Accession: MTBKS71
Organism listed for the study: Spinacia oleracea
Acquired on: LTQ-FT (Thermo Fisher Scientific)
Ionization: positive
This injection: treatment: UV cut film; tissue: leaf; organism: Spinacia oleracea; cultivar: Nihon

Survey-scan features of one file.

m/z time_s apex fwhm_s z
425.294 2478 1.7e4 16 -
502.615 2478 1.6e4 16 -
368.589 2478 1.1e4 14 -
574.360 2480 3.2e4 12 -
1011.629 2480 2.7e4 10 1
257.661 2480 2.4e4 10 2
585.376 2480 2.3e4 12 1
691.078 2480 2.3e4 23 -
614.294 2480 2.3e4 27 -
1067.574 2480 2.2e4 18 2
553.278 2480 2.0e4 18 1
552.863 2480 1.9e4 30 -
537.305 2480 1.7e4 16 1
394.905 2480 1.6e4 29 -
502.605 2480 1.4e4 30 -
425.282 2480 1.1e4 16 -
532.338 2480 1.0e4 16 1
1325.235 2480 9.8e3 14 2
368.579 2480 9.6e3 29 -
864.434 2482 2.7e4 16 1
677.376 2482 1.9e4 10 -
1051.622 2482 1.7e4 16 1
546.365 2482 1.2e4 12 -
599.392 2482 1.1e4 16 -
923.553 2482 9.6e3 14 1
1132.743 2484 2.7e4 100 1
309.998 2484 1.9e4 14 -
890.356 2484 1.5e4 14 1
394.909 2484 1.1e4 32 -
236.184 2486 2.5e4 19 -
595.289 2486 2.1e4 22 1
691.063 2486 1.9e4 14 -
712.052 2486 1.2e4 12 3
381.036 2486 1.1e4 38 -
460.729 2486 8.3e3 25 -
921.431 2488 1.3e4 11 -
541.275 2488 8.4e3 32 3
552.854 2490 1.5e4 32 -
789.780 2490 1.5e4 20 -
788.607 2490 1.2e4 108 1
460.707 2490 1.1e4 11 -
834.524 2490 9.9e3 177 -
789.801 2495 1.5e4 30 -
309.998 2495 1.3e4 11 1
460.725 2495 8.4e3 10 -
614.263 2499 8.2e3 18 -
697.482 2501 1.1e4 248 -
291.707 2502 2.1e4 7 2
236.184 2502 2.0e4 7 -
691.054 2502 1.8e4 8 -
552.847 2502 1.3e4 35 -
194.475 2502 1.1e4 7 3
425.274 2502 1.1e4 43 -
812.420 2502 1.0e4 78 -
308.001 2504 2.0e4 10 1
614.283 2504 1.9e4 7 -
552.856 2504 1.6e4 8 -
789.781 2504 1.5e4 22 -
394.899 2504 1.3e4 24 -
921.406 2504 1.1e4 8 -
599.411 2506 2.2e4 14 1
315.093 2506 1.1e4 7 -
649.411 2506 9.7e3 12 -
291.712 2506 8.6e3 12 -
586.425 2506 8.1e3 8 -
614.305 2507 1.9e4 12 -
425.290 2507 1.9e4 8 1
789.815 2507 1.6e4 10 -
368.585 2507 9.8e3 26 -
633.416 2507 8.1e3 14 -
691.091 2509 1.9e4 8 -
552.876 2509 1.6e4 9 -
1105.719 2509 1.4e4 15 -
293.212 2509 1.3e4 10 -
394.913 2509 1.3e4 14 -
551.854 2509 1.2e4 51 -
502.616 2509 1.2e4 15 -
460.729 2509 1.1e4 17 -
1382.131 2509 1.1e4 14 -
622.381 2511 9.4e3 10 -
614.288 2514 1.6e4 21 -
502.600 2514 9.6e3 24 -
681.407 2516 3.0e4 18 1
698.434 2518 2.0e4 18 1
350.117 2520 2.5e4 94 -
309.998 2520 1.7e4 26 -
691.087 2520 1.7e4 9 -
691.075 2521 1.6e4 23 -
381.036 2523 1.1e4 37 -
614.281 2525 1.2e4 10 -
308.001 2527 1.8e4 10 -
691.065 2527 1.3e4 9 -
614.301 2530 1.6e4 14 -
789.809 2530 1.4e4 12 -
1128.619 2530 1.3e4 12 1
502.610 2530 1.0e4 16 -
691.090 2532 1.8e4 9 -
308.001 2532 1.7e4 10 1
502.621 2532 1.1e4 18 -
833.520 2534 1.9e4 162 -
460.730 2534 8.7e3 19 -
522.284 2535 1.4e4 16 1
552.872 2535 1.4e4 24 -
236.184 2537 2.4e4 12 -
504.310 2540 1.3e4 12 -
691.064 2540 1.1e4 14 -
460.733 2542 9.2e3 68 -
921.454 2544 1.0e4 21 -
460.743 2544 8.2e3 16 -
1091.550 2546 1.7e4 25 -
691.107 2546 1.5e4 16 -
425.302 2546 9.4e3 9 -
394.925 2546 9.3e3 16 -
552.875 2548 1.2e4 20 -
465.262 2551 2.0e4 31 -
614.283 2551 9.0e3 13 -
308.001 2553 1.9e4 24 -
1092.553 2553 9.4e3 27 -
614.329 2557 1.5e4 13 -
500.299 2557 1.2e4 32 -
350.117 2561 2.4e4 22 -
789.839 2561 1.4e4 13 -
1382.163 2561 1.1e4 19 -
921.473 2561 1.1e4 13 -
381.036 2561 9.2e3 7 -
394.927 2561 8.8e3 9 -
425.301 2561 8.5e3 26 -
691.099 2562 1.9e4 14 -
552.886 2562 1.6e4 14 -
394.919 2562 1.3e4 21 -
502.625 2562 1.2e4 10 -
425.297 2562 1.2e4 12 -
460.740 2562 1.2e4 12 -
541.616 2562 9.9e3 55 -
368.595 2562 9.1e3 12 -
614.286 2564 1.2e4 12 -
921.430 2564 1.1e4 7 -
691.067 2564 1.1e4 12 -
551.854 2564 8.9e3 40 -
789.823 2566 1.5e4 12 -
1105.739 2566 1.1e4 38 -
394.923 2566 8.9e3 16 -
227.148 2567 3.0e4 7 -
614.313 2567 1.8e4 17 -
552.878 2567 1.5e4 52 -
308.001 2569 2.0e4 12 1
691.087 2569 1.9e4 10 -
552.872 2569 1.6e4 8 -
394.911 2569 1.2e4 12 -
1037.061 2569 8.9e3 14 2
1062.568 2569 8.9e3 15 1
368.585 2569 8.2e3 26 -
1239.892 2569 8.1e3 19 1
227.146 2571 2.6e4 14 -
1105.716 2571 1.1e4 43 -
236.184 2573 2.2e4 10 -
425.286 2573 1.2e4 12 -
921.436 2573 1.0e4 10 -
502.607 2573 1.0e4 9 -
691.078 2574 1.8e4 24 -
614.294 2574 1.5e4 10 -
552.867 2574 1.5e4 10 -
394.906 2574 1.1e4 14 -
381.036 2574 1.0e4 26 -
691.117 2578 1.2e4 5 -
552.896 2578 8.8e3 9 -
502.606 2583 1.0e4 7 -
614.303 2585 2.0e4 41 -
691.087 2585 1.8e4 24 -
394.910 2585 1.2e4 14 -
1382.134 2585 1.2e4 22 -
260.169 2586 8.6e3 10 2
552.893 2586 8.2e3 19 -
236.184 2590 2.4e4 15 -
425.291 2590 1.0e4 24 -
502.617 2590 1.0e4 47 -
394.915 2590 9.9e3 41 -
1128.618 2592 2.5e4 17 1
1039.678 2592 1.9e4 10 1
614.314 2592 1.6e4 14 -
260.170 2592 1.4e4 10 2
921.458 2592 9.9e3 17 -
394.919 2592 9.6e3 15 -
173.450 2592 9.0e3 10 -
789.827 2593 1.3e4 17 -
541.282 2595 3.0e4 122 -
236.184 2597 2.0e4 25 -
614.293 2597 1.3e4 17 -
423.275 2597 9.4e3 12 -
469.355 2602 1.6e4 175 1
309.998 2605 1.9e4 57 -
614.283 2605 1.5e4 14 -
691.066 2605 1.4e4 9 -
552.855 2605 1.3e4 12 -
425.275 2605 1.0e4 7 -
502.597 2605 9.3e3 12 -
1105.688 2605 8.9e3 5 -
350.117 2607 2.2e4 34 1
614.312 2611 1.5e4 9 -
691.099 2611 1.5e4 9 -
